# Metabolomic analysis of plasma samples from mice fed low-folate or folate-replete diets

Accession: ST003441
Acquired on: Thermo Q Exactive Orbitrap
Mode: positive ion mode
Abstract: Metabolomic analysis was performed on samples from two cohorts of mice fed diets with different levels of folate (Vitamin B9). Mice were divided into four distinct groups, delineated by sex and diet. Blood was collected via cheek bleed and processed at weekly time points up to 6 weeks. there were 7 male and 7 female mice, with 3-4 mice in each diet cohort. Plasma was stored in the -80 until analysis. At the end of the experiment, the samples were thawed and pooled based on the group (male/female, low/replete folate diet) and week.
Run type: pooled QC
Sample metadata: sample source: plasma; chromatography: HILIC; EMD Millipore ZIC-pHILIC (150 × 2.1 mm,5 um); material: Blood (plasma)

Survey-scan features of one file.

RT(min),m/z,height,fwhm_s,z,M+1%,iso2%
6.87,235.080,5.5e5,52,-,-,-
6.87,302.121,4.2e5,14,-,-,-
6.87,614.180,3.7e5,45,-,-,-
6.87,186.160,2.0e5,76,-,-,-
6.87,285.080,1.7e5,12,-,-,-
6.87,152.082,1.5e5,18,-,-,-
6.87,84.508,1.5e5,8,-,-,-
6.87,290.035,1.5e5,13,-,-,-
6.87,256.129,1.4e5,16,-,-,-
6.87,205.118,1.4e5,13,-,-,-
6.87,84.396,1.2e5,43,-,-,-
6.87,188.092,1.2e5,20,-,-,-
6.87,113.060,1.0e5,7,-,-,-
6.87,701.557,1.0e5,8,-,-,-
6.87,787.662,8.0e4,11,-,-,-
6.89,114.055,6.0e5,15,-,-,-
6.89,618.182,4.0e5,56,-,-,-
6.89,93.045,2.8e5,9,-,-,-
6.89,319.136,1.6e5,13,-,-,-
6.89,330.931,1.5e5,11,-,-,-
6.89,227.064,1.5e5,12,-,-,-
6.89,243.997,1.4e5,11,-,-,-
6.89,286.153,1.2e5,9,-,-,-
6.89,126.091,1.0e5,27,-,-,-
6.89,656.168,1.0e5,8,-,-,-
6.91,139.006,4.4e5,11,-,-,-
6.91,240.095,4.1e5,14,-,-,-
6.91,156.077,3.9e5,52,-,-,-
6.91,754.218,3.6e5,13,-,-,-
6.91,100.112,2.7e5,18,-,-,-
6.91,139.061,1.6e5,11,-,-,-
6.91,192.131,1.4e5,42,-,-,-
6.91,210.899,1.3e5,11,-,-,-
6.91,139.039,1.2e5,8,-,-,-
6.91,219.195,1.0e5,14,-,-,-
6.91,132.066,9.8e4,13,-,-,-
6.91,275.104,8.9e4,6,-,-,-
6.92,201.087,5.7e5,15,-,-,-
6.92,188.128,4.8e5,15,-,-,-
6.92,218.114,4.8e5,13,-,-,-
6.92,172.116,4.0e5,65,-,-,-
6.92,729.368,3.2e5,26,-,-,-
6.92,828.644,2.0e5,4,-,-,-
6.92,289.041,1.7e5,7,-,-,-
6.92,208.118,1.6e5,12,-,-,-
6.92,391.960,1.4e5,26,-,-,-
6.92,139.032,9.8e4,8,-,-,-
6.94,159.077,3.8e5,14,-,-,-
6.94,86.060,3.8e5,31,-,-,-
6.94,197.129,2.9e5,54,-,-,-
6.94,245.077,2.7e5,12,-,-,-
6.94,212.012,2.0e5,41,-,-,-
6.94,811.665,1.1e5,27,-,-,-
6.94,192.123,9.8e4,7,-,-,-
6.94,137.096,8.0e4,11,-,-,-
6.94,249.061,7.8e4,11,-,-,-
6.96,870.990,8.4e5,37,-,-,-
6.96,74.024,4.6e5,13,-,-,-
6.96,322.847,1.8e5,39,-,-,-
6.96,835.218,1.6e5,11,-,-,-
6.96,142.159,1.6e5,11,-,-,-
6.96,769.658,1.3e5,25,-,-,-
6.96,180.102,1.3e5,27,-,-,-
6.96,478.147,1.2e5,12,-,-,-
6.96,234.072,1.1e5,9,-,-,-
6.96,169.134,9.8e4,16,-,-,-
6.96,182.102,9.3e4,7,-,-,-
6.98,870.704,9.8e5,33,-,-,-
6.98,187.058,7.6e5,12,-,-,-
6.98,111.055,3.7e5,27,-,-,-
6.98,188.103,3.1e5,12,-,-,-
6.98,769.158,2.9e5,45,-,-,-
6.98,209.056,2.2e5,13,-,-,-
6.98,232.118,1.3e5,11,-,-,-
6.98,326.844,1.2e5,20,-,-,-
6.98,828.548,1.1e5,6,-,-,-
7.00,870.560,6.8e5,28,-,-,-
7.00,212.175,2.9e5,22,-,-,-
7.00,128.953,2.0e5,11,-,-,-
7.00,283.033,1.4e5,12,-,-,-
7.00,167.082,1.2e5,43,-,-,-
7.02,160.097,6.1e5,15,-,-,-
7.02,145.986,2.8e5,157,-,-,-
7.02,423.183,2.7e5,39,-,-,-
7.02,878.771,1.9e5,12,-,-,-
7.02,295.186,1.7e5,13,-,-,-
7.02,827.262,1.1e5,14,-,-,-
7.02,170.056,8.8e4,5,-,-,-
7.02,317.207,8.7e4,11,-,-,-
7.04,166.072,5.6e5,13,-,-,-
7.04,136.062,1.1e5,19,-,-,-
7.04,904.590,9.5e4,8,-,-,-
7.06,217.155,7.3e5,14,1,14,-
7.06,199.169,1.0e5,17,-,-,-
7.06,198.124,9.5e4,19,-,-,-
7.06,203.139,8.7e4,11,-,-,-
7.08,129.102,8.5e5,13,-,-,-
7.08,341.174,1.5e5,9,-,-,-
7.08,394.189,1.0e5,14,-,-,-
7.10,84.081,6.5e5,14,-,-,-
7.10,190.050,1.4e5,63,-,-,-
7.10,745.254,1.1e5,9,-,-,-
7.10,416.028,9.7e4,18,-,-,-
7.10,87.510,9.2e4,25,-,-,-
7.12,870.417,5.4e5,26,1,64,-
7.12,212.081,2.7e5,27,-,-,-
7.12,985.474,1.6e5,12,-,-,-
7.12,84.508,1.5e5,13,-,-,-
7.12,735.571,1.3e5,41,-,-,-
7.12,447.347,9.7e4,22,-,-,-
7.12,371.315,9.6e4,12,-,-,-
7.14,835.017,4.8e5,5,-,-,-
7.14,878.554,1.8e5,13,-,-,-
7.14,317.111,1.5e5,17,-,-,-
7.14,981.051,1.4e5,13,-,-,-
7.14,763.593,1.1e5,50,-,-,-
7.14,731.260,9.2e4,9,-,-,-
7.14,213.160,8.1e4,14,-,-,-
7.16,118.082,6.1e5,7,-,-,-
7.16,871.132,5.2e5,31,-,-,-
7.16,257.074,4.8e5,14,-,-,-
7.16,301.150,2.6e5,14,-,-,-
7.16,910.432,2.5e5,21,2,176,-
7.16,184.108,1.7e5,19,-,-,-
7.16,73.078,1.2e5,13,-,-,-
7.16,120.093,1.1e5,11,-,-,-
7.16,420.332,8.0e4,11,-,-,-
7.16,380.173,7.8e4,12,-,-,-
7.18,262.091,4.5e5,14,-,-,-
7.18,283.126,3.8e5,14,-,-,-
7.18,118.092,3.6e5,11,-,-,-
7.18,926.905,3.3e5,33,-,-,-
7.18,118.052,3.3e5,13,-,-,-
7.18,273.041,3.1e5,13,-,-,-
7.18,876.551,2.1e5,36,3,198,-
7.18,373.138,1.9e5,14,-,-,-
7.18,221.035,1.9e5,13,-,-,-
7.18,421.200,1.7e5,18,-,-,-
7.18,118.093,1.5e5,11,-,-,-
7.18,814.685,1.2e5,8,-,-,-
7.18,118.077,1.2e5,5,-,-,-
7.18,90.066,1.1e5,17,-,-,-
7.18,198.112,1.0e5,22,-,-,-
7.18,202.065,1.0e5,9,-,-,-
7.18,166.144,9.8e4,18,-,-,-
7.18,86.951,9.2e4,18,-,-,-
7.20,834.417,7.9e5,9,2,73,-
7.20,834.816,7.8e5,24,-,-,-
7.20,159.113,4.3e5,15,-,-,-
7.20,123.097,3.8e5,14,-,-,-
7.20,171.090,3.7e5,13,-,-,-
7.20,262.148,3.6e5,20,-,-,-
7.20,768.907,3.4e5,19,2,80,-
7.20,870.274,3.2e5,7,-,-,-
7.20,876.662,2.9e5,19,-,-,-
7.20,356.218,2.7e5,13,-,-,-
7.20,87.399,2.5e5,13,-,-,-
7.20,729.869,2.5e5,45,-,-,-
7.20,176.128,2.4e5,15,-,-,-
7.20,854.841,2.1e5,18,-,-,-
7.20,232.014,2.1e5,12,-,-,-
7.20,735.260,2.1e5,15,-,-,-
7.20,275.039,2.0e5,9,-,-,-
7.20,855.128,1.9e5,14,-,-,-
7.20,866.773,1.8e5,13,3,96,-
7.20,273.048,1.6e5,12,-,-,-
7.20,374.213,1.6e5,12,-,-,-
7.20,109.076,1.6e5,25,-,-,-
7.20,827.119,1.4e5,8,-,-,-
7.20,615.184,1.4e5,44,-,-,-
7.20,396.168,1.3e5,20,-,-,-
7.20,192.074,1.2e5,19,-,-,-
7.20,298.161,1.2e5,12,-,-,-
7.20,434.334,1.1e5,28,-,-,-
7.20,837.614,1.1e5,14,-,-,-
7.20,732.553,1.1e5,21,-,-,-
7.20,140.082,9.3e4,19,-,-,-
7.20,81.472,8.1e4,7,-,-,-
7.22,212.086,8.1e5,54,-,-,-
7.22,892.717,6.9e5,21,-,-,-
7.22,162.050,6.1e5,15,-,-,-
7.22,813.618,5.1e5,84,-,-,-
7.22,910.683,4.6e5,24,2,98,-
7.22,119.083,4.3e5,12,-,-,-
7.22,96.081,3.3e5,13,-,-,-
7.22,768.656,2.4e5,14,-,-,-
7.22,144.102,2.2e5,40,-,-,-
7.22,739.268,1.7e5,14,-,-,-
7.22,985.141,1.6e5,20,-,-,-
7.22,76.088,1.5e5,12,-,-,-
7.22,207.019,1.3e5,17,-,-,-
7.22,237.196,1.1e5,12,-,-,-
7.22,203.103,9.9e4,8,-,-,-
7.22,314.138,9.4e4,11,-,-,-
7.22,84.620,8.0e4,20,-,-,-
7.24,80.049,2.3e5,17,-,-,-
7.24,759.015,1.5e5,7,-,-,-
7.24,929.683,1.5e5,8,-,-,-
7.24,196.064,1.3e5,14,-,-,-
7.24,175.023,1.3e5,11,-,-,-
